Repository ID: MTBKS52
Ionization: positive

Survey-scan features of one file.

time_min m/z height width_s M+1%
12.90 473.339 1.6e1 3 -
12.90 144.981 1.0e1 3 -
12.91 154.964 2.5e1 3 -
12.91 113.013 2.3e1 4 -
12.91 112.962 1.1e1 3 -
12.92 141.963 5.7e1 4 -
12.92 385.285 3.9e1 6 -
12.92 140.997 3.3e1 5 -
12.92 112.516 2.8e1 30 -
12.93 184.986 5.7e1 8 -
12.94 101.067 1.6e1 9 -
12.95 113.963 4.5e1 14 -
12.95 182.967 3.9e1 5 -
12.96 117.955 1.3e1 10 -
12.96 153.978 8.3e0 4 -
12.97 141.958 4.6e1 4 -
12.97 140.953 1.4e1 4 -
12.98 385.292 3.6e1 8 -
12.98 115.965 3.2e1 13 -
12.98 178.993 1.1e1 6 -
13.00 108.959 1.1e1 9 -
13.01 159.965 1.1e1 4 -
13.01 165.983 2.0e1 6 -
13.01 101.507 1.0e1 6 -
13.02 130.967 1.0e1 3 -
13.03 101.073 1.4e1 3 -
13.05 145.952 2.5e1 4 -
13.05 158.006 8.1e0 5 -
13.06 154.964 2.9e1 4 -
13.06 108.962 1.0e1 3 -
13.07 341.269 3.3e1 4 -
13.07 223.989 2.7e1 9 -
13.07 163.986 1.0e1 5 -
13.08 429.317 1.4e1 3 -
13.09 113.013 2.9e1 38 -
13.09 115.963 2.6e1 11 -
13.09 157.081 2.4e1 21 -
13.09 140.953 2.4e1 7 -
13.09 144.980 1.5e1 5 -
13.09 101.504 9.1e0 5 -
13.10 241.882 3.1e1 8 -
13.10 124.961 1.1e1 9 -
13.11 158.003 1.0e1 5 -
13.12 184.984 5.3e1 3 -
13.12 186.968 4.6e1 4 -
13.13 143.960 5.9e1 31 -
13.13 144.985 2.0e1 7 -
13.13 138.981 1.9e1 5 -
13.13 137.965 1.7e1 6 -
13.13 101.010 1.5e1 7 -
13.14 113.964 3.2e1 14 -
13.15 139.988 6.3e1 4 -
13.15 165.985 2.4e1 17 -
13.17 182.967 4.8e1 3 -
13.17 101.507 1.3e1 10 -
13.17 156.983 1.0e1 5 -
13.17 158.962 4.0e1 16 -
13.17 223.984 2.4e1 3 -
13.19 140.989 3.1e1 3 -
13.19 258.884 1.1e1 4 -
13.20 143.961 5.6e1 5 -
13.21 243.880 3.5e1 12 -
13.22 154.966 3.1e1 5 -
13.22 101.006 1.1e1 5 -
13.23 223.990 3.1e1 4 -
13.23 341.259 3.0e1 8 -
13.23 291.877 8.8e0 4 -
13.23 243.885 3.3e1 5 -
13.23 145.950 2.7e1 8 -
13.24 184.984 5.2e1 5 -
13.26 111.519 4.9e1 28 -
13.26 114.013 1.2e1 24 -
13.28 143.067 1.3e1 5 -
13.28 128.944 1.1e1 4 -
13.28 143.959 5.4e1 7 -
13.28 223.986 3.0e1 6 -
13.29 182.958 4.8e1 5 -
13.29 115.967 2.9e1 4 -
13.29 145.954 2.6e1 6 -
13.30 141.980 5.4e1 5 -
13.30 101.070 2.3e1 5 -
13.31 101.009 1.2e1 3 -
13.32 100.009 2.2e1 10 -
13.32 112.972 1.0e1 4 -
13.32 580.585 9.1e0 4 -
13.33 154.971 3.0e1 6 -
13.34 165.987 2.6e1 4 -
13.34 144.975 1.5e1 11 -
13.34 183.965 1.0e1 7 -
13.35 113.964 3.0e1 12 -
13.35 128.948 1.6e1 8 -
13.36 124.956 1.1e1 5 -
13.37 117.957 1.4e1 5 -
13.39 241.880 3.3e1 10 -
13.39 223.991 2.9e1 2 -
13.40 142.988 2.2e1 9 -
13.41 145.957 2.2e1 4 -
13.41 100.952 1.0e1 4 -
13.41 620.614 8.1e0 5 -
13.42 182.964 5.5e1 15 -
13.42 140.997 3.6e1 5 -
13.42 223.985 2.5e1 4 -
13.42 140.950 1.5e1 4 -
13.43 113.960 2.1e1 4 -
13.45 154.969 3.0e1 6 -
13.45 143.957 5.6e1 4 -
13.45 101.011 2.0e1 6 -
13.45 195.997 1.0e1 4 -
13.46 145.951 2.8e1 5 -
13.46 245.880 1.7e1 7 -
13.47 158.962 3.0e1 5 -
13.47 101.963 1.2e1 4 -
13.48 531.260 9.5e0 3 -
13.49 165.989 2.2e1 7 -
13.50 115.964 3.4e1 12 -
13.50 165.984 2.8e1 13 -
13.50 124.954 8.3e0 5 -
13.51 186.976 3.8e1 3 -
13.52 143.960 6.6e1 6 -
13.52 145.956 2.9e1 4 -
13.53 101.071 1.8e1 11 -
13.54 124.959 1.0e1 5 -
13.56 154.957 1.8e1 6 -
13.56 443.319 1.7e1 4 -
13.56 167.980 8.1e0 5 -
13.56 100.012 2.1e1 6 -
13.56 311.253 1.9e1 7 -
13.56 125.965 1.4e1 6 -
13.56 101.507 1.3e1 3 -
13.56 108.957 8.2e0 8 -
13.60 145.953 2.6e1 5 -
13.60 158.962 2.3e1 14 -
13.60 142.985 2.0e1 5 -
13.60 125.982 9.9e0 6 -
13.60 114.017 9.4e0 5 -
13.61 128.949 1.5e1 3 -
13.61 115.965 3.0e1 5 -
13.61 284.912 1.7e1 9 -
13.62 114.013 1.0e1 9 -
13.62 117.959 1.0e1 3 -
13.64 243.885 4.5e1 4 -
13.64 223.987 3.4e1 3 -
13.64 101.008 1.2e1 3 -
13.65 256.904 9.1e0 6 -
13.66 313.902 1.5e1 6 -
13.67 241.880 2.4e1 7 -
13.67 130.964 9.1e0 5 -
13.67 101.069 2.2e1 18 -
13.68 142.986 2.7e1 6 -
13.68 571.448 9.1e0 5 -
13.69 115.961 3.4e1 8 -
13.69 157.081 2.4e1 12 -
13.70 140.994 5.4e1 32 -
13.70 138.976 2.3e1 5 -
13.70 245.878 2.3e1 2 -
13.70 100.953 1.1e1 12 -
13.71 182.963 5.1e1 6 -
13.71 144.981 1.4e1 5 -
13.72 243.883 4.6e1 5 -
13.72 223.988 3.0e1 3 -
13.72 341.257 8.1e0 6 -
13.72 592.575 1.1e1 5 -
13.72 510.476 9.1e0 4 -
13.73 128.950 1.1e1 4 -
13.74 141.983 3.9e1 5 -
13.74 145.957 3.4e1 5 -
13.74 157.086 1.8e1 5 -
13.74 143.069 1.7e1 5 -
13.75 154.968 2.5e1 10 -
13.77 100.011 2.6e1 21 -
13.77 101.010 1.0e1 3 -
13.77 648.632 9.1e0 4 -
13.78 606.606 1.1e1 5 -
13.78 137.967 1.3e1 8 -
13.79 115.965 3.0e1 5 -
13.79 158.956 2.5e1 4 -
13.81 223.986 3.1e1 7 -
13.81 154.970 2.1e1 6 -
13.82 140.991 3.9e1 3 -
13.82 112.516 3.4e1 58 -
13.82 110.016 2.7e1 25 -
13.82 576.528 1.0e1 2 -
13.83 245.878 2.3e1 5 -
13.83 282.908 8.1e0 8 -
13.84 145.951 3.4e1 5 -
13.85 490.440 1.1e1 2 -
13.85 606.595 1.0e1 3 -
13.85 526.440 9.3e0 4 -
13.86 113.963 2.4e1 14 -
13.86 140.955 1.5e1 4 -
13.88 138.974 1.8e1 5 -
13.88 341.267 1.7e1 4 -
13.88 751.508 1.5e1 6 -
13.88 117.957 1.1e1 9 -
13.88 443.335 9.7e0 3 -
13.89 157.083 1.9e1 4 -
13.89 386.294 8.1e0 4 -
13.90 182.958 5.2e1 3 -
13.90 707.479 1.7e1 5 -
13.93 145.955 2.9e1 5 -
13.93 143.065 1.6e1 6 -
13.93 552.542 1.5e1 7 -
13.94 101.069 2.3e1 5 -
13.94 186.981 3.6e1 11 -
13.94 144.980 2.0e1 6 -
13.94 124.963 1.0e1 3 -
13.95 243.884 4.6e1 16 -
13.95 284.910 2.1e1 7 -
13.96 576.545 9.1e0 3 -
13.97 117.956 1.3e1 9 -
13.98 648.641 1.0e1 4 -
13.99 707.492 9.1e0 6 -
14.00 115.963 3.0e1 8 -
14.00 154.965 2.3e1 8 -
14.00 619.423 1.7e1 6 -
14.01 140.955 1.3e1 4 -
14.01 146.985 1.1e1 6 -
14.01 604.573 1.0e1 6 -
14.02 578.549 1.1e1 5 -
14.02 592.591 1.1e1 8 -
14.03 178.988 1.4e1 7 -
14.03 156.986 1.0e1 5 -
14.04 145.949 3.2e1 7 -
14.04 464.419 1.5e1 5 -
14.05 568.559 1.0e1 4 -
14.05 245.880 2.4e1 8 -
14.05 195.994 9.1e0 6 -
14.06 100.009 2.0e1 19 -
14.06 582.605 1.4e1 4 -
14.06 256.915 1.4e1 6 -
14.07 141.956 4.2e1 8 -
14.08 110.016 2.7e1 8 -
14.08 564.542 1.1e1 7 -
14.08 570.468 9.1e0 3 -
14.09 632.603 1.2e1 3 -
14.09 478.432 1.2e1 10 -
14.10 157.081 2.4e1 11 -
14.10 101.507 1.6e1 28 -
14.10 620.598 1.4e1 3 -
14.10 571.464 1.0e1 5 -
14.11 125.961 1.2e1 5 -
14.11 540.559 1.0e1 4 -
14.12 143.070 1.2e1 2 -
14.12 606.595 1.1e1 3 -
14.13 137.966 1.5e1 3 -
14.14 101.008 1.5e1 21 -
14.14 795.532 1.2e1 9 -
14.15 101.071 2.3e1 7 -
14.15 113.963 1.8e1 11 -
14.15 195.998 1.1e1 3 -
14.15 532.472 1.1e1 4 -
14.16 552.561 1.6e1 6 -
14.16 619.435 1.3e1 4 -
14.16 526.428 1.1e1 3 -
14.16 182.964 6.0e1 9 -
14.17 548.496 1.4e1 4 -
14.17 663.461 1.3e1 3 -
14.17 450.402 1.2e1 4 -
14.17 293.880 8.2e0 3 -
14.19 115.965 2.9e1 12 -
14.19 142.987 2.5e1 15 -
14.19 399.293 1.8e1 4 -
14.19 508.481 1.2e1 6 -
14.20 154.968 2.4e1 7 -
14.20 674.666 1.0e1 5 -
14.21 186.977 3.9e1 12 -
14.21 145.956 3.5e1 13 -
14.21 256.917 1.4e1 4 -
14.22 245.879 3.5e1 6 -
14.22 110.017 2.5e1 11 -
14.22 140.952 2.2e1 9 -
14.22 630.570 8.9e0 4 -
14.22 103.958 8.1e0 5 -
14.22 113.014 3.7e1 47 -
14.23 243.885 5.0e1 5 -
14.23 157.085 2.3e1 7 -
14.23 536.502 1.7e1 4 -
14.23 604.571 1.5e1 7 -
14.24 141.984 3.7e1 4 -
14.24 313.899 1.5e1 5 -
14.25 141.959 3.1e1 7 -
14.25 101.067 2.6e1 7 -
14.25 138.975 1.7e1 10 -
14.25 608.605 1.6e1 4 -
14.25 590.563 1.6e1 7 -
14.26 158.966 2.2e1 8 -
14.27 478.432 2.2e1 7 -
14.27 165.986 2.1e1 9 -
14.27 594.586 1.6e1 4 -
14.27 178.988 1.1e1 5 -
14.28 223.985 4.1e1 12 -
14.28 284.912 2.1e1 3 -
14.28 144.986 1.7e1 4 -
14.28 112.961 1.0e1 4 -
14.29 550.537 2.0e1 13 -
14.29 452.420 1.9e1 10 -
14.29 146.984 1.0e1 6 -
14.30 101.070 2.7e1 7 -
14.30 156.981 1.0e1 3 -
14.31 241.887 2.4e1 5 -
14.31 633.417 2.2e1 4 -
14.31 565.530 9.1e0 4 -
14.32 548.515 1.8e1 6 -
14.32 468.463 1.6e1 6 -
14.32 476.399 1.3e1 8 -
14.32 610.618 1.3e1 7 -
14.33 182.959 5.3e1 4 -
14.33 599.408 3.2e1 5 -
14.33 141.985 3.2e1 3 -
14.33 575.404 1.9e1 6 -
14.33 580.576 1.6e1 3 -
14.33 137.960 1.4e1 5 -
14.33 443.323 1.3e1 5 -
14.33 245.878 2.4e1 4 -
14.33 562.522 1.9e1 3 -
14.33 560.514 1.2e1 4 -
14.33 630.587 1.2e1 4 -
14.34 538.522 2.4e1 4 -
14.34 468.449 1.8e1 5 -
14.34 534.490 1.8e1 8 -
14.34 522.491 1.7e1 9 49
14.34 594.606 1.4e1 6 -
14.34 518.477 1.4e1 6 -
14.35 510.496 1.4e1 6 -
14.35 623.618 1.2e1 3 -
14.36 113.015 2.7e1 7 -
14.36 157.080 2.2e1 3 -
14.36 438.412 1.2e1 5 -
14.36 648.618 1.0e1 5 -
14.37 284.909 2.1e1 4 -
14.37 144.982 1.4e1 5 -
14.37 456.454 1.2e1 3 -
14.37 484.493 9.7e0 5 -
14.37 101.966 9.3e0 6 -
14.38 145.952 3.2e1 8 -
14.38 635.631 9.1e0 12 -
14.38 552.540 2.3e1 7 -
14.38 100.011 2.3e1 18 -
14.38 594.596 2.2e1 4 -
14.38 244.890 1.3e1 5 -
14.39 186.978 4.4e1 16 -
14.39 142.990 2.4e1 21 -
14.39 114.016 1.5e1 3 -
14.40 157.084 2.3e1 7 -
14.40 620.607 2.2e1 8 -
14.40 646.625 1.6e1 6 -
14.40 636.634 1.6e1 7 -
14.41 101.072 2.8e1 5 -
14.41 506.248 1.0e1 3 -
14.42 646.614 1.4e1 5 -
14.43 443.326 2.1e1 3 -
14.43 504.448 1.8e1 4 -
14.43 128.946 9.5e0 5 -
14.43 447.244 3.9e1 4 -
14.43 658.621 1.1e1 4 -
14.43 700.667 1.0e1 6 -
14.43 450.397 1.0e1 6 -
14.44 115.963 2.7e1 16 -
14.44 600.549 1.0e1 4 -
14.45 608.604 2.0e1 5 -
14.45 508.482 1.9e1 6 -
14.45 544.469 9.1e0 5 -
14.46 465.257 5.1e1 8 -
14.46 539.188 2.0e1 7 -
14.47 138.973 2.3e1 4 -
14.47 570.480 1.6e1 2 -
14.48 536.508 2.3e1 4 -
14.49 480.447 2.4e1 9 -
14.49 616.550 2.0e1 5 -
14.49 137.967 1.5e1 6 -
14.49 643.578 8.1e0 5 -
14.49 223.987 4.1e1 12 -
14.49 141.980 3.6e1 7 -
14.49 562.530 2.3e1 7 -
14.49 468.437 2.1e1 6 -
14.49 483.266 1.2e1 4 -
14.49 523.495 1.1e1 3 -
14.50 447.251 5.9e1 11 -
14.50 607.571 1.3e1 5 -
14.51 505.249 5.6e1 9 -
14.51 140.994 5.2e1 45 -
14.51 241.881 2.3e1 9 -
14.51 546.480 1.8e1 3 -
14.51 144.977 1.7e1 3 -
14.51 498.497 1.5e1 5 -
14.51 638.670 1.1e1 4 -
14.52 113.014 3.7e1 29 -
14.52 510.491 2.4e1 5 -
14.52 101.007 1.2e1 13 -
14.52 542.457 9.1e0 4 -
14.52 111.978 8.2e0 4 -
14.53 182.960 5.7e1 11 -
14.53 490.433 2.1e1 13 -
14.53 244.882 1.5e1 4 -
14.53 286.902 1.0e1 5 -
14.53 367.178 9.1e0 6 -
14.54 157.079 2.5e1 2 -
14.54 466.271 2.3e1 4 -
14.54 110.018 2.3e1 17 -
14.54 518.465 2.1e1 6 -
